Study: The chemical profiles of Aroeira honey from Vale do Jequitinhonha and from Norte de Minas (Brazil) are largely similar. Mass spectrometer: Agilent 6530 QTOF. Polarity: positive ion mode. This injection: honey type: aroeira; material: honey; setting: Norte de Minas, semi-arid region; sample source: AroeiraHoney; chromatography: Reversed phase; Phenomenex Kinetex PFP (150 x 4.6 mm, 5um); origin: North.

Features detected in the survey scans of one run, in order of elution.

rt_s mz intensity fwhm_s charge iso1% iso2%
575 179.069 2.0e3 6 - - -
575 105.069 1.6e3 15 - - -
575 421.168 1.6e3 6 - - -
575 167.033 1.3e3 14 - - -
575 120.044 5.3e3 4 - - -
575 403.156 1.6e3 9 - - -
575 127.074 1.4e3 5 - - -
576 274.110 3.5e3 4 - - -
576 116.049 1.6e3 4 - - -
576 105.033 1.6e3 5 - - -
576 195.092 1.4e3 5 - - -
576 172.040 1.4e3 6 - - -
576 360.105 1.3e3 5 - - -
576 458.146 4.8e3 4 1 34 -
576 273.126 4.8e3 6 - - -
576 315.154 1.7e3 16 - - -
577 304.190 1.9e3 5 - - -
577 207.032 1.4e3 18 - - -
577 460.199 1.2e3 8 - - -
577 394.143 1.5e3 9 - - -
577 272.089 1.2e3 3 - - -
578 146.060 5.0e3 5 - - -
578 230.081 4.2e3 30 - - -
578 260.092 4.1e3 4 - - -
578 319.172 2.3e3 5 - - -
578 399.125 1.6e3 15 - - -
578 254.117 1.5e3 5 - - -
578 431.180 1.5e3 16 - - -
578 335.099 1.5e3 5 - - -
578 217.105 1.5e3 3 - - -
578 209.078 1.2e3 5 - - -
578 249.109 1.2e3 5 - - -
578 128.050 1.2e3 3 - - -
578 173.106 2.0e3 4 - - -
578 361.122 1.2e3 5 - - -
579 123.080 2.0e3 10 - - -
579 357.151 1.6e3 9 - - -
579 366.131 1.4e3 3 - - -
579 214.178 1.3e3 5 - - -
579 289.162 5.3e3 9 - - -
579 293.102 4.5e3 4 - - -
579 122.068 3.9e3 5 - - -
579 145.177 3.1e3 9 - - -
579 121.100 1.6e3 18 - - -
579 345.145 1.5e3 6 - - -
579 383.041 1.3e3 4 - - -
580 425.187 2.2e3 5 - - -
580 214.085 1.7e3 3 - - -
580 276.180 1.7e3 5 - - -
580 346.144 1.2e3 4 - - -
580 397.098 1.2e3 7 - - -
580 158.096 4.3e3 5 - - -
580 110.975 3.3e3 27 - - -
580 118.917 3.0e3 127 - - -
580 284.111 1.4e3 16 - - -
581 271.110 1.4e3 3 - - -
581 195.064 3.5e3 5 - - -
581 334.221 3.2e3 4 - - -
581 306.132 1.3e3 4 - - -
582 367.129 2.2e3 8 - - -
582 379.101 1.3e3 8 - - -
582 389.177 2.4e3 7 - - -
582 263.118 2.0e3 4 - - -
582 182.081 1.6e3 5 - - -
583 350.252 1.3e3 3 - - -
583 256.058 1.5e3 22 - - -
583 265.027 1.4e3 10 - - -
584 458.145 5.1e3 6 1 33 -
584 121.027 2.5e3 57 - - -
584 271.107 1.9e3 8 - - -
584 393.141 1.6e3 9 - - -
584 315.106 1.5e3 4 - - -
584 141.957 1.4e3 5 - - -
584 548.203 1.2e3 14 - - -
584 149.058 3.2e3 6 - - -
584 205.017 1.8e3 3 - - -
584 123.043 1.5e3 7 - - -
585 560.223 3.2e3 7 1 34 -
585 211.130 3.0e3 6 - - -
585 349.102 1.9e3 4 - - -
585 304.116 1.4e3 4 - - -
585 395.159 1.2e3 4 - - -
585 547.198 4.4e3 13 - - -
585 331.129 4.2e3 14 1 31 -
585 217.059 1.5e3 4 - - -
585 216.125 1.2e3 19 - - -
586 345.152 2.9e3 5 1 38 -
586 258.112 2.6e3 9 - - -
586 371.126 1.6e3 9 - - -
586 109.066 1.5e3 6 - - -
586 123.079 1.3e3 9 - - -
586 287.141 1.8e3 4 - - -
586 424.173 1.4e3 4 - - -
586 265.139 1.4e3 6 - - -
587 533.220 1.8e3 6 - - -
587 305.141 1.6e3 5 - - -
587 249.108 3.3e3 4 - - -
587 253.103 3.0e3 4 - - -
587 167.033 1.9e3 3 - - -
587 171.054 1.6e3 4 - - -
587 433.141 1.2e3 4 - - -
588 447.175 3.1e3 51 - - -
588 347.120 1.8e3 14 - - -
588 622.212 1.5e3 14 - - -
588 217.052 2.1e3 3 - - -
588 346.147 1.9e3 3 - - -
588 307.048 1.9e3 4 - - -
588 299.139 1.3e3 23 - - -
588 152.982 1.3e3 6 - - -
588 435.069 1.3e3 3 - - -
589 167.070 3.1e3 5 - - -
589 360.165 2.5e3 3 - - -
589 432.281 2.4e3 5 1 24 -
589 415.254 2.3e3 5 - - -
589 413.077 1.7e3 9 - - -
589 170.996 1.5e3 17 - - -
589 201.122 1.3e3 30 - - -
589 289.126 1.3e3 24 - - -
589 225.101 4.4e3 4 - - -
589 247.025 1.8e3 4 - - -
589 229.096 1.3e3 5 - - -
589 397.102 1.3e3 4 - - -
589 213.102 1.3e3 4 - - -
589 226.103 1.3e3 3 - - -
590 123.098 2.1e3 12 - - -
590 324.133 4.5e3 4 - - -
590 265.025 1.6e3 11 - - -
590 145.176 1.3e3 10 - - -
590 366.139 1.3e3 5 - - -
591 137.095 2.0e3 9 - - -
591 153.090 1.8e3 5 - - -
591 325.132 1.6e3 4 - - -
591 549.213 1.3e3 18 - - -
591 376.102 2.4e3 7 - - -
591 420.097 2.3e3 19 - - -
591 354.126 1.8e3 4 - - -
591 269.094 1.7e3 2 - - -
591 399.152 1.6e3 8 - - -
591 571.262 1.3e3 5 - - -
591 282.096 1.3e3 18 - - -
591 126.966 1.3e3 11 - - -
592 357.151 3.0e3 6 - - -
592 335.103 1.9e3 22 - - -
592 211.075 1.4e3 7 - - -
592 136.930 4.2e3 110 - - -
592 128.070 2.4e3 5 - - -
592 244.940 2.0e3 12 - - -
592 493.194 1.8e3 4 1 41 -
592 336.118 1.8e3 3 - - -
592 354.133 1.7e3 5 - - -
592 323.108 1.6e3 10 - - -
592 429.164 1.5e3 18 - - -
592 425.169 1.3e3 6 - - -
593 451.213 2.3e3 4 - - -
593 306.133 1.8e3 4 - - -
593 158.094 1.7e3 8 - - -
593 136.110 1.4e3 9 - - -
593 395.157 2.3e3 8 1 35 -
593 514.161 2.2e3 23 - - -
593 261.122 1.5e3 5 - - -
593 111.088 1.2e3 4 - - -
594 409.181 2.2e3 5 - - -
594 174.055 3.5e3 5 - - -
594 393.147 1.7e3 12 - - -
594 344.146 1.2e3 4 - - -
595 279.157 1.2e3 7 - - -
596 265.075 3.9e3 5 - - -
596 145.098 3.0e3 3 - - -
596 174.052 2.8e3 7 - - -
596 325.118 2.4e3 4 - - -
596 251.088 1.5e3 5 - - -
596 304.114 1.4e3 15 - - -
596 355.195 1.2e3 3 - - -
596 499.142 5.0e3 5 1 32 -
596 167.105 4.9e3 5 - - -
596 227.126 4.4e3 4 - - -
596 163.110 3.3e3 4 - - -
596 111.043 2.1e3 6 - - -
596 105.069 1.9e3 6 - - -
596 307.114 1.9e3 7 - - -
596 165.090 1.8e3 5 - - -
596 119.084 1.7e3 6 - - -
596 549.211 1.6e3 8 - - -
596 117.069 1.6e3 5 - - -
596 149.059 1.5e3 4 - - -
596 215.124 1.4e3 8 - - -
596 465.189 1.2e3 4 - - -
597 304.174 4.4e3 4 - - -
597 121.099 3.1e3 6 - - -
597 145.100 2.7e3 7 - - -
597 297.096 2.3e3 5 - - -
597 153.053 2.0e3 6 - - -
597 271.091 2.0e3 3 - - -
597 107.048 1.5e3 9 - - -
597 155.070 1.5e3 3 - - -
597 215.079 1.4e3 7 - - -
597 335.096 1.4e3 5 - - -
597 125.094 1.3e3 6 - - -
597 116.068 1.2e3 12 - - -
597 147.077 1.2e3 7 - - -
